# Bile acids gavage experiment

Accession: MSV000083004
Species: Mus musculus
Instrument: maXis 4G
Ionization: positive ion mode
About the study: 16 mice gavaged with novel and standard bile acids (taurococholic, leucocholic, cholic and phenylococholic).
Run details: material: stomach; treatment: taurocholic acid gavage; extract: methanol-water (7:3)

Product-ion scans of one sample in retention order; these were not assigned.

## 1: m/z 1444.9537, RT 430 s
```
• (963.6431, 1.000)
• (482.3220, 0.670)
• (964.6455, 0.529)
• (483.3291, 0.207)
• (965.6553, 0.105)
• (480.3542, 0.084)
• (484.3265, 0.060)
• (1444.9351, 0.040)
```

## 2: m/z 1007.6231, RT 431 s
```
• (482.3220, 1.000)
• (524.3708, 0.436)
• (341.3006, 0.417)
• (184.0741, 0.287)
• (483.3251, 0.261)
• (526.2874, 0.200)
• (525.3732, 0.141)
• (464.3133, 0.140)
• (342.3093, 0.091)
• (527.2917, 0.081)
• (522.3530, 0.067)
• (504.3073, 0.056)
• (484.3257, 0.049)
• (523.3535, 0.045)
```

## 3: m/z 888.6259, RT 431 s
```
• (482.3211, 1.000)
• (341.2989, 0.472)
• (464.3072, 0.307)
• (483.3280, 0.237)
• (342.3023, 0.110)
• (546.3354, 0.098)
• (526.2864, 0.085)
• (518.3310, 0.082)
• (480.3244, 0.076)
• (313.2708, 0.066)
• (310.3132, 0.057)
• (465.3271, 0.055)
• (267.2700, 0.052)
• (421.2747, 0.050)
```

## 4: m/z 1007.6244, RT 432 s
```
• (524.3676, 1.000)
• (482.3209, 0.465)
• (525.3713, 0.279)
• (341.3021, 0.204)
• (483.3250, 0.116)
• (184.0746, 0.110)
• (464.3097, 0.104)
• (526.3782, 0.056)
• (526.3022, 0.049)
• (342.3063, 0.045)
```

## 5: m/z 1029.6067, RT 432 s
```
• (546.3498, 1.000)
• (547.3539, 0.266)
• (548.2925, 0.202)
• (504.3043, 0.191)
• (524.3671, 0.165)
• (104.1127, 0.088)
• (548.3667, 0.059)
• (549.2906, 0.052)
• (525.3663, 0.048)
• (482.3139, 0.045)
• (487.2765, 0.039)
• (341.3007, 0.032)
• (505.2948, 0.030)
```

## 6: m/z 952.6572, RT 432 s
```
• (546.3495, 1.000)
• (547.3539, 0.341)
• (104.1127, 0.145)
• (487.2805, 0.130)
• (548.3562, 0.078)
• (504.3155, 0.046)
• (524.3739, 0.042)
• (548.2861, 0.041)
• (443.2395, 0.032)
• (545.2296, 0.031)
```

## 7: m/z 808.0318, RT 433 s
```
• (546.3503, 1.000)
• (547.3539, 0.277)
• (104.1107, 0.116)
• (524.3703, 0.101)
• (487.2773, 0.073)
• (184.0738, 0.072)
• (548.3543, 0.052)
• (525.3662, 0.032)
```

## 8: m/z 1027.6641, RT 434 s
```
• (546.3508, 1.000)
• (547.3539, 0.247)
• (524.3687, 0.142)
• (104.1104, 0.105)
• (525.3718, 0.064)
• (548.3544, 0.060)
• (548.2939, 0.059)
```

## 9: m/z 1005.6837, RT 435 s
```
• (524.3696, 1.000)
• (525.3729, 0.301)
• (482.3235, 0.105)
• (526.3755, 0.046)
• (104.1112, 0.043)
• (184.0746, 0.043)
• (341.3024, 0.040)
• (546.3497, 0.035)
```

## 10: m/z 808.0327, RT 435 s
```
• (546.3519, 1.000)
• (547.3563, 0.273)
• (184.0747, 0.199)
• (104.1119, 0.191)
• (524.3672, 0.191)
• (487.2788, 0.080)
• (525.3742, 0.071)
• (548.3542, 0.047)
```

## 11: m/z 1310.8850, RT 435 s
```
• (524.3694, 1.000)
• (525.3752, 0.477)
• (1047.7404, 0.326)
• (1048.7399, 0.256)
• (1049.6841, 0.066)
• (1049.7498, 0.060)
• (104.1096, 0.056)
• (526.3782, 0.051)
• (1047.6748, 0.047)
• (546.3557, 0.042)
• (547.3593, 0.042)
• (1050.6976, 0.042)
• (1069.7413, 0.042)
• (1071.6840, 0.040)
```

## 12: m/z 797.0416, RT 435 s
```
• (546.3550, 1.000)
• (524.3683, 0.867)
• (525.3685, 0.336)
• (104.1106, 0.308)
• (547.3641, 0.300)
• (184.0744, 0.174)
• (487.2782, 0.164)
• (341.3008, 0.062)
• (526.3723, 0.053)
• (538.3938, 0.046)
• (105.1139, 0.031)
• (628.4875, 0.030)
• (488.2735, 0.030)
```

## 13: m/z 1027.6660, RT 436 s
```
• (546.3513, 1.000)
• (524.3702, 0.411)
• (547.3550, 0.245)
• (104.1101, 0.234)
• (504.2992, 0.157)
• (525.3657, 0.131)
• (526.3119, 0.064)
• (549.3098, 0.056)
• (548.3545, 0.052)
• (548.3043, 0.051)
• (546.2554, 0.049)
• (546.2911, 0.047)
• (548.2732, 0.044)
• (341.3036, 0.042)
```

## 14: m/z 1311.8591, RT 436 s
```
• (524.3678, 1.000)
• (525.3699, 0.386)
• (1047.7333, 0.120)
• (546.3672, 0.073)
• (526.3696, 0.067)
• (1048.7311, 0.061)
• (525.3140, 0.045)
• (783.5902, 0.036)
• (527.3093, 0.035)
• (785.5845, 0.034)
• (1049.6991, 0.033)
• (782.5844, 0.030)
```

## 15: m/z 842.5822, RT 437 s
```
• (546.3510, 1.000)
• (104.1115, 0.365)
• (547.3494, 0.247)
• (487.2765, 0.234)
• (184.0721, 0.100)
• (488.2806, 0.070)
• (341.3022, 0.036)
• (548.3663, 0.031)
```

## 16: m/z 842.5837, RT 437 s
```
• (546.3494, 1.000)
• (547.3541, 0.246)
• (487.2773, 0.224)
• (104.1118, 0.214)
• (548.3594, 0.062)
• (488.2812, 0.055)
```

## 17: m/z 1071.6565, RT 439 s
```
• (548.2927, 1.000)
• (546.3502, 0.906)
• (547.3538, 0.242)
• (549.2961, 0.185)
• (524.3732, 0.120)
• (550.3810, 0.095)
• (104.1126, 0.056)
• (487.2810, 0.042)
• (525.3714, 0.040)
• (546.2928, 0.039)
• (207.9991, 0.036)
```

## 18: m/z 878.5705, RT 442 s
```
• (341.3025, 1.000)
• (526.3123, 0.433)
• (421.2689, 0.319)
• (342.3060, 0.224)
• (508.2984, 0.174)
• (527.3138, 0.125)
• (106.0535, 0.117)
• (422.2730, 0.099)
• (354.2972, 0.091)
• (155.0124, 0.075)
• (260.0513, 0.071)
• (88.0432, 0.051)
• (509.3043, 0.042)
• (186.0159, 0.034)
```

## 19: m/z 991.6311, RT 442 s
```
• (466.3266, 1.000)
• (467.3303, 0.263)
• (524.3676, 0.217)
• (526.3134, 0.115)
• (341.3013, 0.085)
• (525.3720, 0.058)
• (508.2990, 0.048)
• (448.3169, 0.045)
• (312.3247, 0.044)
• (468.3337, 0.044)
• (421.2677, 0.039)
```

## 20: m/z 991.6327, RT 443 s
```
• (466.3253, 1.000)
• (467.3282, 0.250)
• (524.3658, 0.210)
• (341.3051, 0.105)
• (526.3123, 0.102)
• (525.3717, 0.063)
• (312.3210, 0.053)
• (448.3155, 0.048)
• (468.3385, 0.036)
• (294.3157, 0.031)
• (421.2693, 0.031)
```

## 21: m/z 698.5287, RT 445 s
```
• (346.2699, 1.000)
• (375.2494, 0.183)
• (347.2726, 0.162)
• (376.2535, 0.051)
• (346.2206, 0.039)
• (348.2755, 0.036)
• (377.2540, 0.030)
```

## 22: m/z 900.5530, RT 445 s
```
• (548.2940, 1.000)
• (546.3511, 0.397)
• (549.2995, 0.230)
• (207.9990, 0.157)
• (461.2605, 0.155)
• (547.3537, 0.114)
• (341.3021, 0.109)
• (487.2737, 0.068)
• (104.1098, 0.064)
• (526.3118, 0.054)
• (550.3078, 0.051)
• (443.2529, 0.051)
```

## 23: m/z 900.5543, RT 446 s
```
• (548.2930, 1.000)
• (546.3500, 0.368)
• (549.2966, 0.265)
• (341.3002, 0.124)
• (461.2607, 0.106)
• (443.2455, 0.094)
• (550.2985, 0.080)
• (547.3508, 0.075)
• (208.0006, 0.069)
• (104.1099, 0.047)
• (462.2591, 0.045)
• (487.2831, 0.042)
• (342.3029, 0.040)
• (421.2669, 0.039)
```

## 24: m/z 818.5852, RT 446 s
```
• (466.3264, 1.000)
• (184.0742, 0.436)
• (294.3127, 0.217)
• (467.3303, 0.206)
• (312.3227, 0.176)
• (448.3099, 0.104)
• (375.2402, 0.083)
• (261.2191, 0.079)
• (106.0550, 0.066)
• (341.3008, 0.059)
• (335.2599, 0.054)
• (243.2130, 0.049)
• (295.3079, 0.039)
• (155.0084, 0.039)
```

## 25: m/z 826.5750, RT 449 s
```
• (341.3037, 1.000)
• (526.3126, 0.297)
• (421.2705, 0.278)
• (342.3079, 0.196)
• (354.3036, 0.186)
• (508.3056, 0.169)
• (343.3102, 0.095)
• (106.0540, 0.090)
• (155.0137, 0.076)
• (422.2734, 0.063)
• (173.0162, 0.062)
• (260.0543, 0.058)
• (184.0715, 0.057)
• (242.0351, 0.045)
```

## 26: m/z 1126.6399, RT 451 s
```
• (526.3101, 1.000)
• (341.3037, 0.310)
• (508.2995, 0.264)
• (342.3063, 0.156)
• (527.2988, 0.118)
• (421.2726, 0.117)
• (546.3430, 0.101)
• (106.0540, 0.089)
• (375.2537, 0.087)
• (354.2965, 0.072)
• (422.2698, 0.072)
• (524.3809, 0.071)
• (598.3757, 0.071)
• (526.2244, 0.069)
```

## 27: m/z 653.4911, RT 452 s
```
• (325.2324, 1.000)
• (351.2481, 0.838)
• (323.2609, 0.204)
• (352.2531, 0.132)
• (322.2425, 0.125)
• (321.2386, 0.109)
• (326.2434, 0.069)
• (184.0791, 0.050)
• (327.2439, 0.049)
• (341.2967, 0.045)
• (323.1505, 0.039)
• (241.0643, 0.038)
• (187.1041, 0.035)
• (279.2263, 0.035)
```

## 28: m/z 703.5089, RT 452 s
```
• (375.2483, 1.000)
• (376.2512, 0.257)
• (184.0742, 0.113)
• (351.2496, 0.060)
```

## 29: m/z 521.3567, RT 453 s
```
• (184.0739, 1.000)
• (104.1111, 0.331)
• (237.2159, 0.101)
• (506.3605, 0.095)
• (341.2985, 0.092)
• (385.1820, 0.086)
• (387.1783, 0.058)
• (311.2532, 0.043)
• (121.1044, 0.042)
• (258.1128, 0.037)
• (241.0163, 0.033)
```

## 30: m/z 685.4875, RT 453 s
```
• (352.2530, 1.000)
• (353.2552, 0.662)
• (354.2552, 0.468)
• (357.2292, 0.395)
• (351.2516, 0.386)
• (385.1854, 0.313)
• (237.2189, 0.252)
• (358.2247, 0.171)
• (357.7297, 0.156)
• (219.2109, 0.105)
• (386.1887, 0.105)
• (358.7230, 0.080)
• (383.1894, 0.076)
• (387.1841, 0.074)
```
